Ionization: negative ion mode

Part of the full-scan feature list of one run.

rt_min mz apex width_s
0.71 520.888 9.4e1 3
0.71 992.778 6.1e1 3
0.71 426.908 4.5e1 3
0.72 288.928 8.5e2 5
0.72 516.886 6.5e2 4
0.72 402.907 5.8e2 4
0.72 500.909 4.8e2 4
0.72 532.863 4.1e2 4
0.72 502.909 3.9e2 3
0.72 274.953 3.6e2 5
0.72 273.956 3.5e2 4
0.72 501.911 3.1e2 4
0.72 386.931 3.1e2 4
0.72 304.909 2.6e2 6
0.72 631.867 2.3e2 3
0.72 760.823 2.1e2 3
0.72 388.931 1.8e2 4
0.72 744.842 1.7e2 4
0.72 614.887 1.6e2 3
0.72 633.853 1.5e2 3
0.72 616.884 1.5e2 3
0.72 748.826 9.4e1 2
0.72 777.794 9.3e1 3
0.72 858.826 9.0e1 3
0.72 618.870 9.0e1 2
0.72 990.777 8.2e1 3
0.72 146.959 7.6e1 5
0.72 649.835 7.6e1 3
0.72 878.788 7.0e1 2
0.72 115.988 6.8e1 5
0.72 974.802 6.7e1 2
0.72 731.861 6.6e1 3
0.72 434.862 6.4e1 3
0.72 729.872 5.9e1 3
0.72 1105.751 5.2e1 3
0.72 678.801 5.0e1 5
0.72 228.966 5.0e1 4
0.72 620.849 4.3e1 3
0.73 402.909 5.9e2 4
0.73 174.951 4.4e2 5
